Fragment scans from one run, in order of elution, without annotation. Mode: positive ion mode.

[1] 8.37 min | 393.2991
weak (0-4%): 81.0694, 97.0999, 109.1008, 114.1354, 139.1120, 191.0856, 300.0755, 327.3046, 391.3662 | medium (4-15%): 149.0254, 167.0375, 203.1289, 212.9035, 281.1714, 391.3017 | very strong (50-100%): 393.2985

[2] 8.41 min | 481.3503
weak (0-4%): 111.1202 | medium (4-15%): 83.0851, 87.0306, 87.0458, 95.0884, 97.0649, 197.1132, 199.1200, 278.1250, 283.2599, 294.3177, 309.2760, 420.3730, 451.3471, 458.0532, 463.3865, 478.4461 | very strong (50-100%): 481.3476

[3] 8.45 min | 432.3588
medium (4-15%): 109.1042, 133.0997, 135.1147, 147.0776, 180.9893, 190.1006, 196.9844, 213.0077, 214.9836, 250.0755, 283.0846, 397.3382 | strong (15-50%): 151.0762, 164.0832, 191.1072, 325.3163 | very strong (50-100%): 98.9844, 432.3593

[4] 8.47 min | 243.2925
medium (4-15%): 233.8798 | strong (15-50%): 113.0997 | very strong (50-100%): 85.1021

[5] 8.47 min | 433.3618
medium (4-15%): 81.0720, 95.0856, 149.1301, 151.0247, 164.0871, 173.1003, 227.2025, 267.1676, 281.1037, 283.2455, 293.2858, 325.3071, 371.3494, 431.2757, 433.3622 | strong (15-50%): 191.1148, 431.3495 | very strong (50-100%): 98.9843

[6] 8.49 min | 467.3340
weak (0-4%): 227.2008, 329.1948, 334.3515, 339.0144, 444.2014 | medium (4-15%): 108.0877, 135.1190, 209.0349, 239.1513, 291.3053, 293.1595, 301.0636, 339.3240, 371.2268, 465.3224 | very strong (50-100%): 467.3351

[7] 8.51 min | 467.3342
weak (0-4%): 81.0694, 124.0854, 151.1472, 156.1393, 161.0994, 171.1422, 196.1236, 285.1772, 323.2658, 400.2307, 406.1306, 408.3560, 424.3413, 453.3607, 459.2661, 464.4079, 464.5021 | very strong (50-100%): 467.3328

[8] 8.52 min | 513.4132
weak (0-4%): 87.0426, 210.1971, 283.2681, 321.3464 | strong (15-50%): 511.3600 | very strong (50-100%): 513.4119

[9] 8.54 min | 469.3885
weak (0-4%): 110.1060, 123.0472, 187.9222, 213.0000, 231.2109, 311.2011, 319.2972, 393.3687, 408.2430, 423.3135, 466.3635, 466.5474, 467.1513, 467.2594, 467.8492 | strong (15-50%): 467.3371 | very strong (50-100%): 469.3872

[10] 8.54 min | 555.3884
weak (0-4%): 134.0937, 164.0680, 172.0881, 270.2698, 287.2292, 553.4155 | medium (4-15%): 81.0749, 86.0624, 123.1161, 157.1033, 174.1451, 175.1482, 291.2194, 321.2718, 552.4880, 553.3582, 553.8585 | very strong (50-100%): 555.3839

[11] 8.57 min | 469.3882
weak (0-4%): 130.0867, 134.0886, 153.0067, 190.8996, 221.2289, 273.1916, 279.1167, 413.3373, 421.3552, 426.3332, 461.7379 | medium (4-15%): 467.3383 | very strong (50-100%): 469.3848

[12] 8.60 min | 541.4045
weak (0-4%): 145.0832, 257.2638, 281.0854, 313.3133, 522.4781 | medium (4-15%): 99.0822, 100.0951, 137.1384, 203.1280, 227.2647, 283.2839, 284.2891, 312.3348, 375.7803, 538.5387, 539.1411, 539.3879 | very strong (50-100%): 541.4092

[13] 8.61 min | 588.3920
medium (4-15%): 89.0603, 115.1121, 123.1178, 133.0845, 199.1696, 236.9000, 366.2621, 525.4043, 537.3501, 558.0138, 585.4120, 585.4384, 586.4109, 586.4439 | strong (15-50%): 228.2017, 586.0534, 588.3884 | very strong (50-100%): 227.2027

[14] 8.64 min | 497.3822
weak (0-4%): 85.1029, 89.0599, 116.9952, 163.0585, 175.1272, 495.3681 | medium (4-15%): 84.0795, 98.1062, 98.9853, 99.9865, 115.0829, 159.1145, 418.3340, 439.3944, 494.5482, 495.2990, 495.4922 | very strong (50-100%): 497.3822

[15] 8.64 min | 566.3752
medium (4-15%): 91.0784, 117.0947, 166.1273, 199.1725, 221.1398, 223.2161, 256.8845, 264.8439, 310.3088, 311.2630, 311.2923, 563.3752, 563.8913 | strong (15-50%): 199.1336, 228.2049, 282.2791 | very strong (50-100%): 227.2011, 566.3764

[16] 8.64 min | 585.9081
medium (4-15%): 96.0927, 117.0904, 121.1004, 171.1384, 183.1801, 200.1741, 228.2018, 301.7035, 345.3587, 406.3778, 465.3925, 525.4027, 583.4198, 585.9106 | strong (15-50%): 97.1037, 558.0167, 567.5020 | very strong (50-100%): 227.2015

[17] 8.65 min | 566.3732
medium (4-15%): 117.0908, 133.0905, 159.1180, 199.1290, 199.1703, 266.1758, 283.2640, 299.2983, 309.2759, 310.3112, 311.2948, 447.3035, 563.8879, 564.4447, 564.4787 | strong (15-50%): 228.2062 | very strong (50-100%): 227.2032, 566.3693

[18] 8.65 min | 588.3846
medium (4-15%): 109.1039, 115.1103, 311.3008, 323.2212, 334.2415, 339.2223, 475.9712, 558.0157, 585.4451, 585.9064 | strong (15-50%): 117.0909, 173.1525, 175.1301, 228.2082, 586.0455, 586.4122 | very strong (50-100%): 227.2031, 588.3850

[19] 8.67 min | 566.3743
weak (0-4%): 115.1136, 199.1261, 225.2447, 227.8659, 253.2190, 310.3334, 311.3135, 327.3280, 563.3250 | medium (4-15%): 129.0740, 199.1717, 228.2041, 282.2837, 325.3109, 563.5560, 564.4440 | very strong (50-100%): 227.2019, 566.3745

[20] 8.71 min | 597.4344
weak (0-4%): 339.3270 | very strong (50-100%): 597.4344

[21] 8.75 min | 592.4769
medium (4-15%): 87.0438, 175.1378, 200.1759, 256.2391, 309.3288, 310.3117, 311.3098, 327.3410, 425.2870, 590.4746 | strong (15-50%): 115.1136, 117.0903, 228.2060 | very strong (50-100%): 171.1385, 199.1706, 227.2003, 255.2328, 592.4767

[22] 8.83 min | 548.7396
strong (15-50%): 99.0436, 176.1394, 199.1679, 256.2389, 312.2924, 373.3902, 396.7071, 416.4333, 455.9931, 532.4589, 546.3923 | very strong (50-100%): 117.0906, 171.1379, 175.1339, 227.2042, 228.2063, 255.2278, 311.2967

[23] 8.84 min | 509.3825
medium (4-15%): 101.0614, 171.1301, 203.1286, 225.1776, 229.1440, 246.2029, 256.2708, 283.2269, 311.1603, 312.3098, 334.2421, 436.3056, 465.3889, 466.3966, 480.1568, 506.3683, 506.7296 | very strong (50-100%): 509.3787

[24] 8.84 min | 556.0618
weak (0-4%): 118.0980, 185.0909, 227.2121, 373.3939, 465.3563, 553.3250 | medium (4-15%): 117.0905, 264.2746 | very strong (50-100%): 553.4078, 554.4135

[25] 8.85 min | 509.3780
medium (4-15%): 89.0585, 90.9778, 133.0894, 147.0833, 162.9055, 184.1783, 207.1201, 227.1813, 227.1987, 228.7910, 256.2619, 275.2740, 311.2891, 373.1231, 423.1829, 461.3662, 466.3806 | very strong (50-100%): 509.3789

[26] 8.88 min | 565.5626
medium (4-15%): 123.1170, 134.0943, 175.1356, 240.8950, 252.2713, 261.1790, 263.2308, 309.3256, 328.3315, 562.3237, 563.3312 | strong (15-50%): 281.2963, 283.2858, 299.3093, 311.3114 | very strong (50-100%): 282.2784, 310.3095, 565.5624

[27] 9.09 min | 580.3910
medium (4-15%): 89.0588, 140.0717, 175.1337, 215.1504, 255.2314, 296.2543, 313.1855, 341.3152, 560.3548, 578.4227 | strong (15-50%): 117.0962, 186.1215, 227.2081, 280.2643, 282.2832, 324.2921, 577.9202 | very strong (50-100%): 580.3911

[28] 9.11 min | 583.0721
medium (4-15%): 157.1300, 175.1352, 199.1737, 282.2759, 289.1857, 291.2246, 341.3139, 545.3975 | strong (15-50%): 81.0327, 117.0907, 215.1464, 227.2041, 536.5040, 580.5316, 581.3906 | very strong (50-100%): 558.0186, 580.3907, 580.8967

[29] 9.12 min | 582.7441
medium (4-15%): 117.0930, 143.0411, 186.1180, 283.2656, 291.2182, 295.2771, 302.7013, 310.3224, 324.2821, 545.3992, 558.4564, 561.5015, 579.3566, 579.5438, 580.5433 | strong (15-50%): 558.0151 | very strong (50-100%): 580.3891, 580.8916

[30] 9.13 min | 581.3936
strong (15-50%): 133.0895, 137.1307, 157.1090, 199.1530, 227.2053, 248.9421, 299.0369, 327.3438, 371.2375, 535.5123, 558.0093, 578.3815, 579.2607, 579.5433 | very strong (50-100%): 175.1337, 255.2340, 282.2772, 296.2607

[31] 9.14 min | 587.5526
medium (4-15%): 87.0462, 146.1152, 157.1048, 162.9126, 175.1323, 225.9309, 263.1644, 273.1884, 289.9468, 291.2354, 352.2585, 411.8246, 495.9919, 541.5052, 584.4588 | strong (15-50%): 558.0197 | very strong (50-100%): 586.0469, 587.5522

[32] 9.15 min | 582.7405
medium (4-15%): 204.1568, 281.3286, 283.2828, 297.2560 | strong (15-50%): 81.0309, 117.0917, 159.1465, 186.1261, 215.1476, 282.2816, 285.9573, 291.2182, 558.0225, 579.4232, 580.4952, 580.5436, 580.8975 | very strong (50-100%): 580.3889

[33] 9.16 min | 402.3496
weak (0-4%): 116.0642, 150.0692, 151.0772, 163.0773, 173.1296, 178.0946, 225.1839, 226.1769, 276.2039, 385.2966, 400.2338 | medium (4-15%): 136.0535, 138.0673, 296.1951, 400.3653 | strong (15-50%): 137.0607, 177.0915 | very strong (50-100%): 402.3472

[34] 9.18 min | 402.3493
weak (0-4%): 85.1037, 121.0649, 123.0452, 124.0571, 139.0634, 151.0718, 178.0960, 190.9128, 227.2061, 312.9895, 399.3560 | medium (4-15%): 136.0510, 150.0705, 400.3754 | strong (15-50%): 137.0594, 138.0683, 177.0923 | very strong (50-100%): 402.3479

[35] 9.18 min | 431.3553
medium (4-15%): 83.0207, 95.0883, 111.1218, 116.9955, 127.1119, 149.1022, 167.0677, 177.0925, 194.0912, 203.1102, 205.1271, 219.1416, 403.3553, 429.2837 | strong (15-50%): 165.0909, 429.3742, 431.3567 | very strong (50-100%): 98.9850

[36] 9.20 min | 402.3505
weak (0-4%): 122.9695, 199.0765 | medium (4-15%): 97.0993, 108.0625, 109.0652, 136.0548, 139.1501, 163.0734, 175.1405, 190.9018, 203.1537, 205.1236, 361.3058, 400.2317 | strong (15-50%): 137.0601, 138.0669, 177.0901 | very strong (50-100%): 402.3510

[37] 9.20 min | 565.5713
weak (0-4%): 328.3499, 550.5284 | medium (4-15%): 309.3284 | strong (15-50%): 281.2982, 283.2811, 299.3076, 311.3161, 327.3365 | very strong (50-100%): 282.2810, 310.3115, 565.5650

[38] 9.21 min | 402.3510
medium (4-15%): 124.0540, 136.0583, 138.0682, 139.0699, 139.1502, 149.0944, 150.0676, 159.0836, 178.0955, 191.1107, 221.1518, 300.1382, 400.2293, 400.2831, 400.3513 | strong (15-50%): 137.0604, 177.0934 | very strong (50-100%): 402.3504

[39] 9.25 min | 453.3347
medium (4-15%): 117.0951, 137.0972, 178.1602, 184.1722, 191.1905, 233.2231, 249.1442, 289.1378, 313.2738, 401.1862, 411.3805, 436.3109, 451.3541, 451.3858, 451.4209 | strong (15-50%): 98.9857, 187.0399 | very strong (50-100%): 453.3341

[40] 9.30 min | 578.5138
strong (15-50%): 80.9508, 139.0772, 186.1261, 193.9073, 199.1713, 228.2056, 255.2380, 284.2682, 294.1745, 298.2841, 311.3138, 324.2828, 341.0570, 546.5362, 576.3859 | very strong (50-100%): 227.2018, 575.3875, 578.5087

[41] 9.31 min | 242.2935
strong (15-50%): 224.1444 | very strong (50-100%): 85.1039

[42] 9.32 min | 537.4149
weak (0-4%): 81.0687, 147.9631, 162.9104, 165.0890, 171.1419, 175.1287, 209.1239, 237.2265, 251.0486, 253.1306, 264.2690, 283.2803, 299.3068, 353.2354, 486.8913 | medium (4-15%): 87.0453 | strong (15-50%): 282.2827 | very strong (50-100%): 537.4130

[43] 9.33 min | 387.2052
medium (4-15%): 80.9500, 98.1051, 118.0906, 133.0840, 200.1452, 283.2729, 296.2822, 339.3476, 342.2158, 367.3534, 368.2819, 373.0779, 385.2487, 385.2843, 385.3471 | strong (15-50%): 341.1962 | very strong (50-100%): 387.2000

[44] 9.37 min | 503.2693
strong (15-50%): 85.0641, 164.9104, 168.0529, 191.1836, 233.1776, 311.2517, 357.1891, 370.2571, 440.3946, 443.3343, 477.3668, 501.4214 | very strong (50-100%): 87.0627, 457.2838, 501.3392, 501.3687

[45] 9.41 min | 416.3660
weak (0-4%): 127.1471, 399.1851 | medium (4-15%): 89.0617, 117.0890, 122.0770, 135.0834, 149.0959, 150.0661, 152.0837, 163.0768, 165.0904, 177.0957, 190.1087, 191.1075, 205.1255, 414.3595 | very strong (50-100%): 151.0775, 416.3633

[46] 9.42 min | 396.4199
weak (0-4%): 133.0872, 147.1174, 172.1666, 173.1754, 239.1345, 258.8162, 340.2589, 358.7870, 379.1140, 394.2152, 394.2599 | medium (4-15%): 88.0750, 220.0569, 263.2625 | very strong (50-100%): 396.4185

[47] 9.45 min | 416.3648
weak (0-4%): 111.1143, 122.0751, 159.0831, 165.0912, 192.1085, 205.1252, 206.1244, 219.1404, 414.3929 | medium (4-15%): 150.0673, 152.0792, 177.0897 | strong (15-50%): 191.1094 | very strong (50-100%): 151.0766, 416.3664

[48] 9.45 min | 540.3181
medium (4-15%): 117.0934, 218.9745, 242.0249, 525.5068 | strong (15-50%): 87.0445, 145.0920, 175.1298, 235.0069, 270.2780, 283.2853, 299.3128, 311.2871, 447.2218, 481.2734, 537.5040, 537.5383, 538.5316 | very strong (50-100%): 282.2779

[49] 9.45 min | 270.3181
medium (4-15%): 175.1492, 209.0316 | strong (15-50%): 190.0627 | very strong (50-100%): 270.3216

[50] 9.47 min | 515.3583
medium (4-15%): 97.1013, 176.9559, 238.2500, 252.0315, 252.2719, 256.2464, 270.2778, 284.2292, 284.3083, 349.3293, 431.3552, 473.2782, 494.4975, 495.4863, 512.3968, 512.4980, 513.4647 | very strong (50-100%): 515.3550

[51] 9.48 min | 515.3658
strong (15-50%): 80.9457, 89.0577, 176.0731, 204.0838, 239.1841, 256.2589, 270.2824, 313.1945, 417.3718, 431.3549, 469.3097, 474.2657, 496.4948, 512.4672, 513.3295, 513.4969 | very strong (50-100%): 494.5020, 512.5137

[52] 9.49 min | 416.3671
weak (0-4%): 111.1203, 115.0544, 125.1386, 148.0834, 151.1468, 172.0874, 201.2202, 261.1858, 414.3213 | medium (4-15%): 135.0837, 150.0682, 152.0788, 165.0902, 177.0947, 414.3844 | strong (15-50%): 191.1089 | very strong (50-100%): 151.0754, 416.3660

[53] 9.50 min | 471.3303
weak (0-4%): 289.1829, 308.3318, 425.3151 | medium (4-15%): 157.0009, 203.1096, 228.1796, 267.1604, 291.0266, 353.2661, 436.3520, 453.3291, 459.2694, 469.3792 | very strong (50-100%): 471.3295

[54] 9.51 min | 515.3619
strong (15-50%): 175.0363, 190.8978, 203.1803, 239.1176, 240.2364, 275.1936, 278.2259, 284.2965, 395.2470, 435.0288, 455.3081, 469.2940, 495.4841, 498.3523 | very strong (50-100%): 89.0597, 109.0639, 512.5131, 513.5019

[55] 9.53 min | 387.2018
weak (0-4%): 149.0435, 205.0431, 370.3049, 385.2131 | medium (4-15%): 137.8694, 149.1337, 283.1459, 339.3449, 341.2010, 342.7718, 371.2237, 385.2861, 385.3164, 385.3521 | strong (15-50%): 385.2541 | very strong (50-100%): 387.2011

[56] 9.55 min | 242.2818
weak (0-4%): 82.0275, 139.1310, 160.0840, 175.1025, 214.0974, 239.8049 | medium (4-15%): 85.1027, 213.0393 | very strong (50-100%): 242.2855

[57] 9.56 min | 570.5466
medium (4-15%): 81.0302, 111.1150, 251.2353, 266.2871, 268.2660, 285.3000, 308.2980, 310.3156, 535.5294, 552.4792, 554.5291, 568.4206, 568.5441 | strong (15-50%): 284.2937, 534.5211, 552.5371, 553.5419 | very strong (50-100%): 570.5442

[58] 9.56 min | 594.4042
medium (4-15%): 133.0852, 221.1353, 227.2078, 257.2719, 282.2905, 298.3243, 311.3171, 323.2143, 339.3111, 355.0477, 355.0730, 425.2137, 517.1248, 591.3170 | strong (15-50%): 310.3179, 592.4481 | very strong (50-100%): 592.5262, 594.4041

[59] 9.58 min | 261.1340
medium (4-15%): 200.2099, 244.0368 | very strong (50-100%): 261.1300

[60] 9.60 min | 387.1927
medium (4-15%): 147.1160, 254.9937, 258.1856, 299.1414, 324.6848, 338.3414, 371.3089 | strong (15-50%): 339.3628, 341.1960, 370.3130, 385.2915, 385.3571 | very strong (50-100%): 385.2581

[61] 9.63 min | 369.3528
weak (0-4%): 81.0713, 83.0856, 119.0882, 207.2175, 217.2056 | medium (4-15%): 95.0869, 97.0988, 109.1012, 111.1169, 123.1170, 137.1362, 149.1304, 243.2124, 287.2743 | strong (15-50%): 135.1170, 147.1176, 161.1326 | very strong (50-100%): 369.3510

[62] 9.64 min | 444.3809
medium (4-15%): 95.0848, 109.1023, 126.0554, 201.1192, 400.2432, 427.1784, 428.3708, 442.3681 | strong (15-50%): 99.0379, 106.8649, 108.0835, 133.0852, 151.1195, 187.1530, 386.2539, 399.2440, 442.4096 | very strong (50-100%): 444.3803

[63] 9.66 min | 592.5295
medium (4-15%): 135.1222, 228.2057, 255.2323, 308.3109, 311.3160, 334.2394, 345.2749, 355.1813, 415.2115, 542.4417, 545.3953, 557.5058, 590.4013 | strong (15-50%): 256.2352, 310.3145, 589.3526, 589.4508 | very strong (50-100%): 592.5226

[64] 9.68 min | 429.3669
medium (4-15%): 95.0847, 135.0877, 136.0842, 165.0654, 174.0659, 175.1132, 177.0929, 189.1633, 191.1081, 215.1449, 219.1398, 233.1581, 275.2191, 427.3982 | strong (15-50%): 163.1120 | very strong (50-100%): 165.0914, 427.3011, 429.3692

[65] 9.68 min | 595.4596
medium (4-15%): 183.2185, 219.2156, 227.2011, 312.3030, 331.1940, 345.3142, 355.0660, 356.0774, 579.6332, 592.4043, 593.6036 | strong (15-50%): 75.9019, 87.0443, 311.3009, 593.5024, 593.5384 | very strong (50-100%): 592.5233, 595.4563

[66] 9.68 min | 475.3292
medium (4-15%): 80.9749, 97.1007, 127.0449, 165.0903, 287.2687, 299.2556, 304.9937, 313.2743, 372.3157, 375.2821, 457.3187 | strong (15-50%): 267.1769, 435.3505, 472.3190, 473.2711, 475.3249 | very strong (50-100%): 98.9841, 473.3268

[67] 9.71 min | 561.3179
weak (0-4%): 279.2358, 369.2275, 558.3546, 559.3126 | medium (4-15%): 112.0853, 124.0866, 227.2165, 262.2577, 280.2640, 282.2791, 310.3206, 457.2910, 482.2958, 515.3186, 552.5748, 559.5189 | very strong (50-100%): 559.3792, 561.3259

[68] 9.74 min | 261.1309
medium (4-15%): 173.8244, 217.0739, 231.0312, 232.0338 | very strong (50-100%): 261.1308

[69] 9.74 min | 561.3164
medium (4-15%): 81.0683, 124.0873, 125.0903, 192.1819, 205.2016, 281.2978, 284.3011, 511.0281, 515.3135, 516.3220, 547.3041, 559.4645 | strong (15-50%): 227.2031, 255.2332, 282.2792, 310.3113, 559.5265 | very strong (50-100%): 559.3853

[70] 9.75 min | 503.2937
medium (4-15%): 384.1391, 485.4191, 501.0299 | strong (15-50%): 118.0851, 165.1310, 229.0934, 265.2496, 339.2889, 399.2517, 415.2192, 477.8170, 501.2947, 501.3854 | very strong (50-100%): 457.2754, 501.3365

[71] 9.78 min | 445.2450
weak (0-4%): 177.1126, 184.8887, 193.1368, 219.1160, 231.1741, 233.2245, 279.0842, 371.2206, 430.0934, 443.2074 | medium (4-15%): 81.0724, 193.0919, 213.1243, 309.2045, 399.2303 | strong (15-50%): 443.3026 | very strong (50-100%): 445.2420

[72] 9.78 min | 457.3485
strong (15-50%): 289.1533, 455.1661 | very strong (50-100%): 121.0125, 137.0092, 147.1158, 285.1377, 285.1894, 345.2743, 416.0706, 425.1537, 441.3181, 455.3326, 455.4419

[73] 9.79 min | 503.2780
weak (0-4%): 147.1119, 173.0951, 255.2343, 370.9828, 399.2400, 457.4711, 483.3563, 500.4140 | medium (4-15%): 87.0424, 457.2838, 500.3622, 501.3650 | very strong (50-100%): 503.2806

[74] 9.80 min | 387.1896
medium (4-15%): 340.3381 | strong (15-50%): 115.9642, 299.1550, 309.1169, 369.3967 | very strong (50-100%): 385.2620

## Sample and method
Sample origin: Homo sapiens
MS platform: maXis
Study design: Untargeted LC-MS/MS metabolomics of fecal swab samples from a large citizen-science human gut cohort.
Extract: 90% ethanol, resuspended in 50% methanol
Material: feces
Clinical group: unhealthy (not otherwise specified)
Title: AmericanGut3K dataset
